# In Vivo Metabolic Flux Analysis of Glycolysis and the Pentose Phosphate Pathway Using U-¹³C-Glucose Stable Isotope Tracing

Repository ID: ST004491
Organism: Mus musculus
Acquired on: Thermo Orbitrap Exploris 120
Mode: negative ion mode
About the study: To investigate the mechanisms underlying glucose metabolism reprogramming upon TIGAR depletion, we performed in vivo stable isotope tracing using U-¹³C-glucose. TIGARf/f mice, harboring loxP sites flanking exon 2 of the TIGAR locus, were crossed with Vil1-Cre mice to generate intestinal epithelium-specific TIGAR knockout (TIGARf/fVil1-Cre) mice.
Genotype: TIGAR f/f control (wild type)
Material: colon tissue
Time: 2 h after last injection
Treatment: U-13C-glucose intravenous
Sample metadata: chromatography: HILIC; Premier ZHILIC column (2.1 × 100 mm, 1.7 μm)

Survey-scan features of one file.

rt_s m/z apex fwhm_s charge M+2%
192 116.9286 1.0e7 5 - -
192 114.0561 3.9e6 2 1 3
193 89.0244 3.4e6 6 1 -
193 350.1092 2.7e6 3 1 8
193 114.0561 4.2e6 2 1 -
193 189.0405 3.2e6 3 1 2
194 158.9391 2.7e6 33 - -
196 201.0255 5.5e6 3 1 -
196 116.9286 1.0e7 5 - -
197 180.0666 3.2e6 4 1 -
198 201.0255 5.6e6 4 - -
199 235.9737 7.3e6 4 - -
200 116.9286 9.0e6 2 - -
201 201.0255 5.4e6 3 - -
201 235.9737 7.0e6 2 - -
201 89.0244 2.7e6 6 - -
202 170.8333 2.7e6 5 1 48
203 134.8947 1.5e7 1 - -
203 162.8425 2.2e7 1 1 -
203 136.8917 1.7e7 1 - -
203 167.8344 1.4e7 2 - -
204 130.8893 4.2e6 1 - -
205 128.8922 6.4e6 1 - -
205 130.8893 8.5e6 1 - -
205 163.8403 7.7e7 10 - -
205 164.8390 7.4e7 2 1 -
205 134.8947 7.4e7 6 1 32
205 162.8425 5.8e7 2 1 -
205 167.8344 2.4e7 6 - -
205 168.8320 1.0e7 3 - -
205 135.8948 8.4e6 6 - -
205 132.9002 3.7e6 4 - -
205 176.8593 2.9e6 9 - -
205 137.8919 2.8e6 5 - -
206 180.8595 8.8e6 9 - -
206 177.8600 5.6e6 3 - -
206 182.8566 2.7e6 2 - -
206 169.8314 2.6e6 7 - -
206 128.8922 1.1e7 2 - -
207 164.8390 8.3e7 1 - -
207 165.8373 7.6e7 9 - -
207 162.8425 6.0e7 1 - -
207 166.8353 2.9e7 9 - -
207 130.8893 1.2e7 2 - -
207 168.8320 9.6e6 4 - -
207 174.8609 5.6e6 9 - -
207 182.8616 3.5e6 4 - -
207 132.8864 4.2e6 8 - -
207 89.0244 2.8e6 1 - -
208 128.8922 1.0e7 3 - -
208 130.8893 1.1e7 5 1 -
210 135.8948 5.9e6 2 - -
211 179.8601 3.4e6 9 - -
211 164.8390 7.3e7 3 1 -
211 134.8947 6.3e7 2 1 -
211 162.8425 5.4e7 4 1 1
211 167.8344 2.4e7 3 - -
211 128.8922 9.3e6 1 - -
211 178.8588 6.3e6 9 1 27
211 182.8616 3.4e6 5 - -
211 168.8320 1.0e7 3 - -
212 182.8566 3.1e6 6 - -
212 136.8917 2.1e7 4 - -
212 89.0244 4.9e6 2 1 8
212 135.8948 7.9e6 3 1 31
213 134.8947 6.8e7 2 - -
213 132.9002 3.5e6 4 - -
213 89.0244 4.7e6 3 - -
215 116.9286 3.2e6 2 - -
216 89.0244 3.5e6 2 - -
217 116.9286 5.8e6 2 - -
218 235.9737 6.3e6 8 - -
219 116.9286 6.6e6 2 - -
219 201.0255 5.3e6 8 - -
219 89.0244 4.3e6 5 - -
220 185.0220 2.7e6 2 1 1
220 156.9908 1.3e7 1 1 7
221 158.9890 4.8e6 1 - -
223 157.9942 4.2e6 2 1 10
223 156.9908 9.1e7 3 1 7
223 548.8989 1.6e7 4 1 33
223 744.8529 9.0e6 4 1 51
223 842.8297 5.1e6 4 - -
223 352.9448 4.5e7 4 1 22
223 646.8758 1.5e7 4 1 43
223 844.8280 3.1e6 4 1 25
223 450.9218 2.8e7 4 1 28
223 254.9679 1.8e7 4 1 16
225 201.0255 4.0e6 1 - -
227 235.9736 6.0e6 3 - -
228 201.0255 4.8e6 3 - -
228 89.0244 3.0e6 2 - -
229 201.0255 4.9e6 14 - -
230 89.0244 3.2e6 4 - -
231 234.9758 4.8e6 18 - -
235 116.9286 4.7e6 3 - -
235 89.0244 3.3e6 2 - -
235 235.9737 6.6e6 10 - -
237 89.0244 4.3e6 3 - -
240 116.9286 7.8e6 2 - -
240 194.9058 3.1e6 2 - -
240 158.9391 3.4e6 10 1 -
240 286.9779 2.7e6 2 1 7
241 124.0074 6.9e7 1 - -
241 167.0210 3.7e7 3 1 1
241 292.0357 3.1e6 2 1 8
241 266.9463 1.4e7 2 1 3
241 248.9357 5.4e6 2 1 3
241 145.0143 4.9e6 4 1 -
241 205.9220 4.6e6 1 1 5
241 226.9289 3.2e6 1 1 5
242 134.8947 9.5e6 4 - -
242 79.9573 5.4e6 1 - -
242 116.9286 3.8e6 1 - -
242 136.8917 3.1e6 3 - -
242 244.9395 4.2e6 3 1 3
242 749.0805 2.8e6 2 1 23
242 223.9326 2.7e6 3 - -
242 88.0404 6.4e6 1 - -
242 374.0366 2.7e6 2 1 15
243 124.0074 2.8e8 2 1 5
243 249.0220 9.9e6 3 1 10
243 499.0514 5.1e6 2 1 16
243 79.9573 8.6e6 3 - -
243 229.9874 3.1e6 3 1 4
244 88.0404 3.5e7 1 - -
244 88.0404 4.2e7 1 1 1
245 130.0622 2.9e6 2 1 -
245 88.0404 4.1e7 1 1 2
245 91.0504 4.0e6 2 - -
245 89.0244 3.3e6 3 - -
245 79.9573 2.9e6 2 - -
245 112.0517 2.6e6 6 - -
246 116.9286 6.8e6 4 - -
246 88.0404 1.9e7 2 1 -
246 116.9286 6.1e6 2 - -
247 124.0074 3.1e7 2 - -
247 158.9391 3.4e6 4 1 3
247 116.9286 9.6e6 1 - -
247 194.9059 4.5e6 1 - -
247 141.0169 4.2e6 1 - -
248 200.0540 3.4e6 1 - -
248 201.0255 4.5e6 9 1 17
248 142.0203 6.4e6 1 - -
248 118.0510 9.5e6 3 1 -
248 446.0632 2.6e6 7 - -
248 70.3376 2.6e6 1 - -
249 158.9391 3.3e6 5 - -
249 141.0169 3.2e8 4 - -
249 223.0200 1.0e8 5 1 1
249 200.0540 6.9e6 4 1 -
249 880.0476 4.9e6 4 - -
250 305.0231 2.0e8 5 1 -
250 388.0295 2.1e7 5 1 2
250 202.0788 9.8e6 3 1 -
250 633.0352 1.1e8 5 1 5
250 715.0383 8.3e7 4 1 6
250 797.0415 3.5e7 4 1 6
250 879.0444 1.7e7 4 - -
250 961.0471 1.1e7 4 1 8
250 70.3376 5.6e6 2 - -
250 203.0866 4.7e6 3 - -
250 79.4492 4.2e6 3 - -
250 1043.0500 3.3e6 5 1 -
250 143.0212 2.9e6 5 - -
251 387.0261 1.7e8 5 - -
251 551.0323 1.5e8 4 1 4
251 469.0291 1.4e8 5 1 3
251 142.0203 1.5e7 5 - -
251 481.9827 6.5e6 8 1 -
251 307.0271 3.3e6 5 1 -
251 447.0348 3.0e6 7 1 -
252 141.0169 2.5e8 3 - -
252 200.0540 6.1e6 2 - -
254 142.0203 7.8e6 3 1 -
255 108.0125 7.8e6 1 - -
255 600.0309 5.2e6 2 1 3
255 436.0247 4.9e6 3 1 5
255 354.0216 4.9e6 2 1 5
255 518.0278 4.3e6 3 1 4
255 682.0339 4.1e6 2 1 5
255 764.0370 3.1e6 2 1 6
255 108.0125 8.6e6 1 1 5
255 190.0155 7.1e6 3 - -
257 141.0169 3.3e7 3 - -
258 116.9286 3.5e6 2 - -
259 116.9286 8.6e6 1 - -
261 116.9286 2.1e7 4 - -
262 235.9736 6.9e6 12 - -
264 116.9286 2.1e7 1 1 3
264 194.9058 1.0e7 6 1 2
264 158.9391 4.2e6 12 - -
265 116.9286 2.0e7 3 - -
265 235.9737 6.8e6 6 - -
266 234.9758 4.6e6 16 - -
267 135.0299 3.4e6 4 1 4
268 115.0037 1.2e7 1 1 -
268 175.0247 1.1e8 1 - -
268 87.0087 3.8e6 1 - -
269 71.0138 4.1e6 1 - -
